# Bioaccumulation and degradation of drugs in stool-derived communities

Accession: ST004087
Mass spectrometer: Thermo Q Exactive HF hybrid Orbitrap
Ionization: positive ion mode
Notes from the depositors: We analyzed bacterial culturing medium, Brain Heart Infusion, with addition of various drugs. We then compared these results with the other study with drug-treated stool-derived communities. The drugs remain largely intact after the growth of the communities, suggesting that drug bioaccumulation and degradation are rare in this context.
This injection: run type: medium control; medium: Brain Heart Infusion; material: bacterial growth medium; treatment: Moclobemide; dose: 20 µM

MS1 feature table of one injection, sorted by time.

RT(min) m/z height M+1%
2.66 500.272 6.3e5 -
2.66 227.101 6.1e5 -
2.66 265.059 5.5e5 -
2.66 129.055 5.3e5 -
2.66 320.193 5.0e5 -
2.66 177.088 4.3e5 -
2.66 472.277 3.8e5 -
2.66 149.023 3.4e5 -
2.67 331.198 3.8e6 14
2.67 264.101 2.1e6 -
2.67 91.052 1.3e6 -
2.67 400.219 1.3e6 -
2.67 350.138 1.2e6 -
2.67 374.138 1.1e6 -
2.67 531.278 9.0e5 -
2.67 131.082 6.4e5 -
2.67 254.111 5.6e5 -
2.67 433.229 5.5e5 -
2.67 475.252 5.4e5 -
2.67 300.167 5.4e5 -
2.67 773.430 5.0e5 -
2.67 350.175 4.5e5 -
2.67 412.219 4.4e5 -
2.67 69.812 3.9e5 -
2.67 249.134 3.7e5 -
2.67 198.087 4.0e6 -
2.67 359.265 3.9e6 23
2.67 373.281 3.1e6 23
2.67 281.113 2.4e6 -
2.67 279.101 2.1e6 -
2.67 562.255 1.9e6 27
2.67 465.282 1.8e6 21
2.67 262.129 1.6e6 -
2.67 366.164 1.6e6 -
2.67 458.261 1.5e6 -
2.67 401.203 1.5e6 -
2.67 488.272 1.0e6 -
2.67 407.266 8.4e5 -
2.67 340.150 6.3e5 -
2.67 590.303 6.3e5 -
2.67 464.214 5.8e5 -
2.67 275.124 5.6e5 -
2.67 86.044 4.9e5 -
2.67 173.129 4.4e5 -
2.67 111.044 3.6e5 -
2.67 61.783 3.6e5 -
2.67 86.046 3.5e5 -
2.67 457.242 3.3e5 -
2.67 255.145 3.2e5 -
2.67 320.172 3.2e5 -
2.68 306.166 4.3e6 13
2.68 575.283 4.3e6 40
2.68 72.081 3.6e6 -
2.68 527.246 2.8e6 21
2.68 157.061 2.0e6 -
2.68 527.282 1.0e6 -
2.68 314.171 8.2e5 -
2.68 195.113 8.1e5 -
2.68 388.208 7.0e5 -
2.68 485.272 5.6e5 -
2.68 511.288 5.2e5 -
2.68 767.358 4.7e5 -
2.68 411.224 4.6e5 -
2.68 660.356 4.6e5 -
2.68 266.160 4.5e5 -
2.68 274.151 4.4e5 -
2.68 308.127 3.2e5 -
2.69 546.277 1.4e6 -
2.69 268.127 1.4e6 -
2.69 388.135 9.6e5 -
2.69 325.149 8.7e5 -
2.69 133.061 8.2e5 -
2.69 589.319 7.6e5 -
2.69 499.288 6.8e5 -
2.69 370.209 6.0e5 -
2.69 182.985 5.2e5 -
2.69 316.177 4.9e5 -
2.69 498.340 3.7e5 -
2.69 769.410 3.3e5 -
2.69 233.150 2.0e6 -
2.69 277.140 1.7e6 -
2.69 271.129 1.6e6 -
2.69 280.202 1.6e6 -
2.69 118.061 1.3e6 -
2.69 276.138 9.5e5 -
2.69 491.283 8.1e5 -
2.69 382.245 7.1e5 -
2.69 425.251 5.2e5 -
2.69 61.536 5.1e5 -
2.69 459.245 4.8e5 -
2.69 273.145 4.6e5 -
2.69 524.247 4.0e5 -
2.69 61.537 3.8e5 -
2.69 245.097 3.5e5 -
2.70 290.171 4.5e6 -
2.70 528.230 3.1e6 19
2.70 423.198 2.5e6 20
2.70 83.061 2.2e6 -
2.70 374.203 1.3e6 -
2.70 635.284 1.1e6 38
2.70 415.219 1.0e6 -
2.70 530.294 1.0e6 -
2.70 472.240 9.0e5 -
2.70 363.151 8.8e5 -
2.70 67.289 8.5e5 -
2.70 391.219 7.4e5 -
2.70 460.240 7.3e5 -
2.70 565.262 7.3e5 -
2.70 462.256 7.2e5 -
2.70 492.267 7.1e5 -
2.70 508.239 6.8e5 52
2.70 857.425 6.3e5 -
2.70 199.108 6.3e5 -
2.70 67.291 6.1e5 -
2.70 385.208 6.0e5 -
2.70 251.114 5.0e5 -
2.70 577.334 4.7e5 -
2.70 276.146 4.0e5 -
2.70 336.179 3.8e5 -
2.70 399.224 3.8e5 -
2.70 239.114 3.8e5 -
2.70 367.197 3.8e5 -
2.70 210.043 3.8e5 -
2.70 448.241 3.8e5 -
2.70 586.320 3.7e5 -
2.70 540.819 3.7e5 -
2.70 97.040 3.3e5 -
2.70 361.172 3.3e5 -
2.70 632.305 3.2e5 -
2.71 315.166 3.9e6 -
2.71 755.394 3.7e6 35
2.71 214.119 2.1e6 -
2.71 278.117 1.8e6 -
2.71 362.192 1.8e6 -
2.71 333.177 1.6e6 -
2.71 646.341 1.1e6 -
2.71 418.230 1.0e6 -
2.71 665.314 9.1e5 -
2.71 328.198 8.7e5 -
2.71 419.214 8.5e5 -
2.71 244.166 7.9e5 -
2.71 206.102 6.7e5 -
2.71 430.302 6.5e5 -
2.71 270.158 6.1e5 -
2.71 404.214 5.9e5 -
2.71 360.188 5.8e5 -
2.71 563.303 4.8e5 -
2.71 337.149 4.3e5 -
2.71 148.061 4.2e5 -
2.71 369.176 3.6e5 -
2.71 504.266 3.3e5 -
2.71 658.341 3.2e5 -
2.71 466.228 3.3e6 25
2.71 311.124 1.5e6 -
2.71 84.045 1.3e6 -
2.71 373.256 1.3e6 -
2.71 513.340 8.8e5 -
2.71 529.298 7.9e5 -
2.71 506.234 7.0e5 -
2.71 377.203 6.8e5 -
2.71 432.246 6.1e5 -
2.71 419.243 6.0e5 -
2.71 451.265 5.7e5 -
2.71 212.103 5.6e5 -
2.71 606.298 5.3e5 -
2.71 338.146 5.1e5 -
2.71 125.071 4.9e5 -
2.71 98.060 4.6e5 -
2.71 372.188 4.1e5 -
2.71 300.156 3.6e5 -
2.71 582.287 3.4e5 -
2.71 61.782 3.3e5 -
2.72 304.150 4.2e6 15
2.72 348.177 3.9e6 12
2.72 184.072 2.9e6 -
2.72 456.318 2.0e6 29
2.72 359.193 1.4e6 -
2.72 381.187 1.4e6 -
2.72 337.161 1.3e6 -
2.72 368.230 1.2e6 -
2.72 288.156 1.2e6 -
2.72 361.208 1.2e6 -
2.72 545.236 1.0e6 -
2.72 391.235 9.6e5 -
2.72 421.256 9.2e5 -
2.72 170.165 8.4e5 -
2.72 879.457 7.8e5 60
2.72 272.124 6.7e5 -
2.72 260.124 6.6e5 -
2.72 296.124 6.5e5 -
2.72 278.124 5.0e5 -
2.72 393.178 4.8e5 -
2.72 892.446 4.6e5 120
2.72 259.141 4.0e5 -
2.72 438.235 3.8e5 -
2.72 111.060 3.6e5 -
2.72 183.074 3.4e5 -
2.72 286.176 3.3e5 -
2.73 813.435 4.6e6 43
2.73 244.647 2.4e6 26
